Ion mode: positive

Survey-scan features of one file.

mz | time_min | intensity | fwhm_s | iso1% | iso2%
550.507 | 16.44 | 1.8e2 | 4 | - | -
685.533 | 16.45 | 2.0e2 | 8 | - | -
832.632 | 16.46 | 2.6e2 | 8 | 60 | -
503.425 | 16.46 | 1.9e2 | 9 | - | -
571.470 | 16.46 | 1.9e2 | 27 | - | -
451.391 | 16.46 | 1.8e2 | 48 | - | -
604.546 | 16.46 | 2.0e2 | 6 | - | -
614.491 | 16.48 | 2.0e2 | 3 | - | -
564.530 | 16.49 | 1.9e2 | 4 | - | -
562.505 | 16.49 | 1.8e2 | 6 | - | -
788.606 | 16.50 | 3.6e2 | 6 | 53 | 29
482.422 | 16.50 | 2.1e2 | 9 | - | -
579.513 | 16.50 | 2.0e2 | 5 | - | -
578.540 | 16.50 | 2.0e2 | 4 | - | -
565.494 | 16.50 | 2.0e2 | 12 | - | -
538.505 | 16.50 | 1.8e2 | 2 | - | -
526.426 | 16.51 | 1.9e2 | 12 | - | -
101.070 | 16.51 | 4.3e2 | 134 | - | -
592.551 | 16.51 | 1.9e2 | 5 | - | -
600.494 | 16.52 | 1.9e2 | 13 | - | -
744.579 | 16.53 | 4.0e2 | 7 | 53 | 34
440.359 | 16.53 | 2.5e2 | 13 | - | -
575.477 | 16.54 | 2.1e2 | 7 | - | -
545.460 | 16.54 | 2.1e2 | 42 | - | -
447.328 | 16.55 | 3.6e2 | 3 | - | -
591.513 | 16.55 | 2.1e2 | 11 | - | -
579.506 | 16.55 | 2.1e2 | 4 | - | -
564.520 | 16.55 | 2.0e2 | 4 | - | -
700.556 | 16.56 | 4.9e2 | 5 | 50 | 38
550.512 | 16.56 | 2.0e2 | 5 | - | -
561.474 | 16.56 | 1.8e2 | 3 | - | -
657.534 | 16.57 | 2.3e2 | 8 | - | -
563.492 | 16.57 | 2.1e2 | 8 | - | -
548.490 | 16.57 | 1.8e2 | 16 | - | -
489.399 | 16.57 | 2.3e2 | 6 | - | -
589.499 | 16.57 | 2.0e2 | 7 | - | -
702.542 | 16.57 | 1.9e2 | 59 | - | -
656.530 | 16.59 | 4.9e2 | 5 | - | -
503.420 | 16.59 | 2.1e2 | 6 | - | -
591.506 | 16.60 | 2.1e2 | 6 | - | -
604.546 | 16.60 | 1.8e2 | 8 | - | -
612.505 | 16.61 | 4.7e2 | 8 | 54 | -
477.404 | 16.61 | 2.0e2 | 5 | - | -
593.520 | 16.62 | 1.8e2 | 3 | - | -
667.195 | 16.62 | 1.0e3 | 4 | - | -
668.199 | 16.62 | 8.8e2 | 4 | - | -
669.198 | 16.62 | 6.8e2 | 4 | - | -
670.200 | 16.62 | 4.8e2 | 4 | 32 | -
568.479 | 16.62 | 4.2e2 | 6 | - | -
700.192 | 16.62 | 2.4e2 | 4 | 51 | 61
614.497 | 16.63 | 2.6e2 | 16 | - | -
573.454 | 16.63 | 2.5e2 | 5 | - | -
574.482 | 16.63 | 2.2e2 | 13 | - | -
564.517 | 16.63 | 2.1e2 | 5 | - | -
551.483 | 16.63 | 2.0e2 | 6 | - | -
489.406 | 16.63 | 2.0e2 | 5 | - | -
484.383 | 16.64 | 2.7e2 | 41 | - | -
569.475 | 16.65 | 2.4e2 | 15 | - | -
572.461 | 16.65 | 2.0e2 | 4 | - | -
620.578 | 16.65 | 1.8e2 | 3 | - | -
468.398 | 16.65 | 1.8e2 | 18 | - | -
463.389 | 16.66 | 2.1e2 | 5 | - | -
561.472 | 16.66 | 1.9e2 | 3 | - | -
526.431 | 16.66 | 1.9e2 | 6 | - | -
524.457 | 16.67 | 3.5e2 | 3 | - | -
538.487 | 16.67 | 2.4e2 | 4 | - | -
563.487 | 16.67 | 2.0e2 | 8 | - | -
700.576 | 16.67 | 1.8e2 | 5 | - | -
529.420 | 16.68 | 3.0e2 | 5 | - | -
480.423 | 16.68 | 2.3e2 | 14 | - | -
578.533 | 16.68 | 2.1e2 | 14 | - | -
482.416 | 16.68 | 2.1e2 | 10 | - | -
451.394 | 16.68 | 1.8e2 | 4 | - | -
485.381 | 16.68 | 2.5e2 | 54 | 38 | -
481.432 | 16.69 | 2.0e2 | 15 | - | -
391.277 | 16.70 | 1.7e3 | 4 | - | -
392.285 | 16.70 | 6.0e2 | 4 | - | -
413.264 | 16.70 | 5.5e2 | 4 | - | -
149.022 | 16.70 | 4.7e2 | 4 | - | -
803.543 | 16.70 | 3.1e2 | 3 | 58 | -
279.157 | 16.70 | 2.3e2 | 5 | - | -
576.513 | 16.71 | 2.0e2 | 8 | - | -
557.459 | 16.71 | 1.9e2 | 38 | - | -
393.301 | 16.73 | 3.0e2 | 6 | - | -
371.309 | 16.73 | 2.9e2 | 4 | - | -
447.357 | 16.73 | 2.0e2 | 22 | - | -
559.473 | 16.73 | 1.8e2 | 48 | - | -
594.558 | 16.73 | 2.1e2 | 10 | - | -
562.503 | 16.73 | 1.8e2 | 9 | - | -
573.473 | 16.75 | 2.3e2 | 6 | - | -
592.545 | 16.76 | 2.1e2 | 5 | - | -
620.581 | 16.79 | 1.8e2 | 7 | - | -
566.530 | 16.79 | 2.1e2 | 8 | - | -
610.181 | 16.80 | 1.3e3 | 8 | 60 | 47
589.500 | 16.81 | 2.2e2 | 11 | - | -
440.355 | 16.82 | 2.3e2 | 4 | - | -
624.199 | 16.82 | 2.0e2 | 8 | 65 | -
531.441 | 16.83 | 2.1e2 | 29 | - | -
531.449 | 16.84 | 1.8e2 | 4 | - | -
578.544 | 16.84 | 1.8e2 | 14 | - | -
